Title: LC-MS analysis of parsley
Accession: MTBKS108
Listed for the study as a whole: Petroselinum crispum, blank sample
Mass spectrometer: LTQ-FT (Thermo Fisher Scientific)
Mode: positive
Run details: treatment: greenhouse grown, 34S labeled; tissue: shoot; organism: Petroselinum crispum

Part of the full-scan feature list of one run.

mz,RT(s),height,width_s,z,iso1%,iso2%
1224.496,2286,2.3e4,15,-,-,-
183.086,2288,2.4e4,95,-,-,-
483.281,2290,9.1e4,13,1,25,-
526.211,2290,3.9e4,11,-,-,-
650.017,2290,3.8e4,19,-,-,-
615.250,2290,3.6e4,13,1,32,-
613.906,2290,3.4e4,28,-,-,-
884.414,2290,3.3e4,15,1,50,-
434.203,2290,3.0e4,17,1,30,-
690.641,2290,2.9e4,20,-,-,-
718.255,2292,3.4e4,11,1,39,-
625.177,2292,2.5e4,23,1,37,-
476.271,2292,2.4e4,15,-,-,-
1116.343,2294,2.5e4,11,1,59,-
316.101,2294,2.4e4,11,1,28,-
465.234,2296,5.4e4,31,1,20,-
581.613,2296,4.2e4,19,-,-,-
1393.320,2296,4.2e4,11,1,61,29
526.223,2296,3.8e4,18,-,-,-
1054.270,2296,3.7e4,11,1,58,-
613.924,2296,3.5e4,23,-,-,-
650.036,2296,3.5e4,19,-,-,-
480.465,2296,3.1e4,9,-,-,-
462.255,2296,3.0e4,12,1,16,-
333.191,2296,2.8e4,23,1,25,-
532.223,2296,2.7e4,15,-,-,-
552.532,2296,2.6e4,6,-,-,-
820.344,2297,3.6e4,12,1,35,-
690.662,2297,2.4e4,14,-,-,-
314.106,2297,2.4e4,10,-,-,-
354.176,2299,3.9e4,21,1,17,-
518.245,2299,3.5e4,16,-,-,-
876.350,2299,3.4e4,10,1,46,-
316.102,2299,3.2e4,10,1,21,-
447.223,2302,7.3e4,14,1,25,-
798.339,2302,3.3e4,12,1,40,-
578.248,2304,4.2e4,14,-,-,-
315.180,2304,3.4e4,14,1,18,-
528.193,2306,6.1e4,18,1,18,-
627.193,2306,5.7e4,12,1,29,-
573.276,2306,3.2e4,10,-,-,-
644.219,2306,3.0e4,14,1,32,-
478.192,2308,1.1e5,18,1,21,-
425.093,2308,3.9e4,20,1,16,-
611.161,2310,6.3e4,11,1,25,-
454.229,2310,4.8e4,14,1,22,-
672.287,2310,3.5e4,12,1,43,-
371.207,2311,9.3e4,15,1,22,-
406.244,2311,5.7e4,15,1,19,-
510.218,2311,3.3e4,11,1,24,-
348.202,2313,3.8e4,47,1,15,-
526.250,2313,3.7e4,15,1,29,-
581.579,2313,2.9e4,9,-,-,-
456.208,2315,3.3e4,15,1,15,-
670.235,2315,3.2e4,15,1,39,-
526.204,2315,2.9e4,9,-,-,-
358.226,2317,1.1e5,15,1,15,-
295.157,2317,9.6e4,13,1,14,-
581.605,2319,4.2e4,11,-,-,-
526.211,2319,3.8e4,19,-,-,-
561.219,2319,3.7e4,27,-,-,-
650.024,2319,3.5e4,17,-,-,-
613.913,2319,3.3e4,17,-,-,-
407.189,2319,3.3e4,17,1,18,-
480.458,2319,2.8e4,15,-,-,-
552.524,2319,2.6e4,27,-,-,-
736.691,2319,2.4e4,31,-,-,-
690.650,2320,2.7e4,33,-,-,-
423.163,2322,8.0e4,17,1,16,-
427.124,2322,3.2e4,19,1,22,-
526.192,2322,2.5e4,17,-,-,-
581.575,2322,2.5e4,11,-,-,-
649.991,2322,2.4e4,13,-,-,-
1453.342,2324,1.2e5,13,1,63,35
552.520,2324,2.5e4,10,-,-,-
417.176,2324,2.3e4,10,-,-,-
452.213,2326,1.1e5,15,1,21,-
1247.370,2326,3.9e4,13,1,61,26
554.245,2330,3.2e4,24,1,23,-
484.276,2332,1.0e5,13,1,20,-
581.611,2332,4.0e4,19,-,-,-
449.239,2332,3.6e4,13,1,18,-
650.034,2332,3.3e4,20,-,-,-
613.922,2332,3.3e4,19,-,-,-
690.661,2332,2.7e4,19,-,-,-
736.703,2332,2.3e4,19,-,-,-
309.191,2334,7.5e4,15,1,12,-
652.358,2334,5.7e4,13,1,20,-
741.204,2334,5.3e4,13,1,40,-
209.154,2334,3.1e4,13,1,18,-
535.109,2334,2.9e4,11,1,29,-
645.256,2335,5.7e4,13,1,27,-
404.155,2335,3.9e4,21,1,18,-
526.222,2335,3.8e4,21,-,-,-
571.279,2335,3.2e4,11,1,30,38
714.189,2335,2.4e4,11,1,37,-
404.228,2337,6.2e4,13,1,22,6
829.205,2337,3.3e4,11,1,39,-
592.355,2339,1.1e5,13,1,25,7
385.243,2339,6.3e4,11,1,16,-
